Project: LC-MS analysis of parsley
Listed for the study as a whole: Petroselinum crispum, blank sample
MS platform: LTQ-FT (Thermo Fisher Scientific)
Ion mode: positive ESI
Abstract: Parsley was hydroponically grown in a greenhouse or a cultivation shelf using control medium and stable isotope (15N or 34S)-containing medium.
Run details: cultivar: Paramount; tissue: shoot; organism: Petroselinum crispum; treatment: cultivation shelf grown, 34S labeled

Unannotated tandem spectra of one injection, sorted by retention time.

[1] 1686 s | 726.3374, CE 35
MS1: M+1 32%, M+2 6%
strong (>30%): 225.251 230.070 251.234 417.146 498.590 505.858 542.625 553.400 664.085 682.709 707.515 708.340 709.131

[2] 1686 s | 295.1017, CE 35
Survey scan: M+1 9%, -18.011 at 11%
strong (>30%): 96.986 114.984 132.937 145.037 241.071 258.925 276.995
medium (5-30%): 126.961 162.972 168.985 174.944 217.126 222.906 249.010
weak (<5%): 160.982 204.964 210.931 229.016

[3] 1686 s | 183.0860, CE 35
strong (>30%): 146.971 164.996
medium (5-30%): 128.937 141.940
weak (<5%): 68.921 111.020

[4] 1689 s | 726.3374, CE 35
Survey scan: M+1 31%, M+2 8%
strong (>30%): 503.921 546.464 564.221 603.315 684.001 691.569
medium (5-30%): 427.279 579.005 689.559

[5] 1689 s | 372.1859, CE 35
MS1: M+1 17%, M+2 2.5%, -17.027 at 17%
strong (>30%): 258.820 295.122 354.716
medium (5-30%): 114.903 192.782 222.967 353.917
weak (<5%): 162.895 257.973

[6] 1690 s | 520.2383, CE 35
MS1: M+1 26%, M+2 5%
strong (>30%): 166.016
medium (5-30%): 298.170

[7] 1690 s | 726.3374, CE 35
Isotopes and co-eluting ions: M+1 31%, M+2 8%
strong (>30%): 475.039 505.173 549.413 565.003 609.133 709.194
medium (5-30%): 311.359 417.057 525.304 565.739

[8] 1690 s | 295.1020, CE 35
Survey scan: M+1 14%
strong (>30%): 96.953 114.967 132.841 144.948 240.997 259.126 277.024
medium (5-30%): 127.032 168.947 174.976 204.979 217.179 222.974
weak (<5%): 213.066 248.803

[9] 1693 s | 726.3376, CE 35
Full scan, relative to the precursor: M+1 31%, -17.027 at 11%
strong (>30%): 622.488 655.659 695.422
medium (5-30%): 594.643 690.316

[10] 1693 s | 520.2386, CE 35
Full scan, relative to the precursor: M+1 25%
strong (>30%): 166.026
medium (5-30%): 298.017

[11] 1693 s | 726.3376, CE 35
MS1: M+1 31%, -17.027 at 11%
strong (>30%): 552.778 569.275
medium (5-30%): 277.188 318.054 409.251 439.400 447.533 571.444

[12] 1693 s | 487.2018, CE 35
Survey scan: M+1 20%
strong (>30%): 265.067 325.017 344.311 352.820 354.959 374.187 381.937 383.447 389.391 415.259 422.371 425.386 442.439 468.224 469.422 477.918
medium (5-30%): 229.199 245.246 253.249 270.085 294.992 308.271 318.245 337.300 341.210 369.215 371.172 372.194 390.280 391.415 396.104 426.754 433.745 443.216 451.291 457.442

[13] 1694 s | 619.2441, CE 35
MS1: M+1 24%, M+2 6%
strong (>30%): 355.384 401.198 409.226 418.989 439.041 439.721 441.339 451.688 458.128 462.399 468.424 487.121 507.465 544.262 554.137 574.519 584.630 588.460 600.541 607.563
medium (5-30%): 228.868 231.023 266.997 295.264 379.094 392.213 395.422 403.056 430.465 471.694 494.960 501.111 527.549 539.137 541.405 601.769

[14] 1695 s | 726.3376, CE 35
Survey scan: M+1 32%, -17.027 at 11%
strong (>30%): 371.335 514.444 547.405 559.330 560.161 576.698 718.138
medium (5-30%): 409.183 412.259 427.102 523.137 582.395 709.211 710.175

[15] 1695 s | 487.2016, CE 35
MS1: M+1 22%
strong (>30%): 258.219 265.132 294.761 309.672 332.206 350.002 355.035 358.114 374.431 382.322 389.323 443.152 452.961 469.278 478.400
medium (5-30%): 208.135 229.260 261.085 277.276 320.948 368.989 370.388 372.208 378.123 384.652 390.223 395.749 401.192 409.209 412.113 423.254 433.072 468.456 473.719 477.767 479.234

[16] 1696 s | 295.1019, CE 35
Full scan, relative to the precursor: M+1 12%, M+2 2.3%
strong (>30%): 96.985 114.976 133.033 145.015 241.187 258.939 277.205
medium (5-30%): 126.954 162.874 169.040 174.991 205.049 217.042 223.056 249.016
weak (<5%): 211.038 229.035

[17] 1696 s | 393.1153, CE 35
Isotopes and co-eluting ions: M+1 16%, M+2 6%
strong (>30%): 261.032
medium (5-30%): 148.844 205.077 228.095 263.150 269.130 275.000 345.884 383.382
weak (<5%): 200.927 347.096 375.343

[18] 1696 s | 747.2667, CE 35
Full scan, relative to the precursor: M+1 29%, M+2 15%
strong (>30%): 393.129 531.722 730.403
medium (5-30%): 307.377 415.795 478.172 525.102 571.284 574.263 614.993 648.690 662.591 728.966
weak (<5%): 316.099

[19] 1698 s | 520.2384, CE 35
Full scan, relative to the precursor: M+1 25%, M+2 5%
strong (>30%): 165.991 167.092
medium (5-30%): 298.059 299.140 403.285
weak (<5%): 179.986 319.831 333.854 442.144 503.613 512.339

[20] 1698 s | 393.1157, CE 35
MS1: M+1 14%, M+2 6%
strong (>30%): 261.073
medium (5-30%): 263.058 275.026 278.801 335.194 352.268 363.306 375.070
weak (<5%): 149.005 179.176 201.060 230.237 278.023 344.698 345.307 373.763

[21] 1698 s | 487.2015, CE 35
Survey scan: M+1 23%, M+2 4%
strong (>30%): 229.175 355.387 376.355 383.235 387.420 389.233 425.467 468.478 469.265
medium (5-30%): 204.940 220.986 242.881 245.269 253.303 259.160 273.785 302.178 306.347 322.141 324.052 325.207 339.294 340.207 351.084 358.166 383.979 409.060 411.795 438.242 441.287 442.170 451.299 452.487 465.058 465.844 478.164

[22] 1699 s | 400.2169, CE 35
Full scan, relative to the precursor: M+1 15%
strong (>30%): 253.023 258.795 295.004 382.164
medium (5-30%): 115.047 133.074 145.041 151.880 162.890 165.958 174.829 178.143 192.792 222.873 229.961 256.070 258.004 268.024 271.063 293.864 295.885 314.239 337.045 347.177 354.131 355.032 356.209 364.972 379.989 381.074 382.884
weak (<5%): 122.075 134.083 221.081 325.120 363.215

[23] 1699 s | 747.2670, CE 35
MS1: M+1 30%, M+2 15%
strong (>30%): 393.079 729.242
medium (5-30%): 289.263 306.869 313.119 349.193 373.370 382.669 409.358 435.247 453.010 507.279 536.185 556.154 614.809 631.733 659.101 675.228 680.844 702.633 710.467 711.839 720.513
weak (<5%): 350.929 388.365 524.338

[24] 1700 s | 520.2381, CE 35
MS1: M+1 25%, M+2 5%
strong (>30%): 166.015 166.975
medium (5-30%): 180.164 388.932 403.055
weak (<5%): 226.159 296.323 299.234 310.098 371.241 374.269 463.301 483.436 496.565 500.821 503.236

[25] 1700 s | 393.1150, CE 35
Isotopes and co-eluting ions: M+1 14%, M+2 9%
strong (>30%): 261.120 275.061
medium (5-30%): 149.050 155.055 163.886 166.930 231.115 239.117 263.030 264.250 269.286 278.995 285.888 310.824 333.215 335.396 349.133 372.316 374.217 375.113 384.037
weak (<5%): 128.899 136.879 151.008 194.834 205.070 216.058 244.994 280.202 298.368 315.357 330.140 338.071 346.085 348.271 357.154

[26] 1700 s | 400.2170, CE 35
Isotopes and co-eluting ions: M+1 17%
strong (>30%): 222.951 253.154 294.974 356.216 380.135 382.080 390.952
medium (5-30%): 151.993 166.100 178.127 192.925 229.907 230.990 234.295 237.137 238.119 249.093 259.184 266.166 267.762 296.046 309.932 319.062 334.854 337.278 340.339 343.077 346.754 354.180 355.057 364.197 364.898 369.909 372.195 381.123 383.139

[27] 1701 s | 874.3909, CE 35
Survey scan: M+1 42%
strong (>30%): 304.140 454.421 656.603 680.838 770.106 807.565 856.416 860.032
medium (5-30%): 466.090 519.798 626.026 652.239

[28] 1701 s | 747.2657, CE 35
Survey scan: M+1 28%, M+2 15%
strong (>30%): 307.251 349.102 379.242 393.076 408.306 567.091 687.901 716.682
medium (5-30%): 213.214 241.076 268.105 281.135 300.345 310.229 318.994 336.134 374.814 383.408 390.950 401.978 512.678 514.102 522.316 523.370 530.910 549.690 554.822 585.616 615.302 618.178 692.561 701.912 702.987 729.606 730.633

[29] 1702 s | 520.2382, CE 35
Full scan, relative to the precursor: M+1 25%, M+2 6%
strong (>30%): 166.021 166.996
medium (5-30%): 299.086 403.061 496.578 503.140
weak (<5%): 298.030 438.848 456.813

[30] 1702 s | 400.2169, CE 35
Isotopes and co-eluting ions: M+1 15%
strong (>30%): 253.141 295.042 319.334 347.404 356.430 365.084 382.257
medium (5-30%): 133.986 151.933 167.113 174.945 176.062 192.103 193.151 215.146 220.043 223.121 225.086 238.138 258.833 271.162 276.855 289.183 293.001 309.087 311.149 314.236 325.223 336.871 340.115 343.315 354.174 355.011 364.383 383.282 390.910
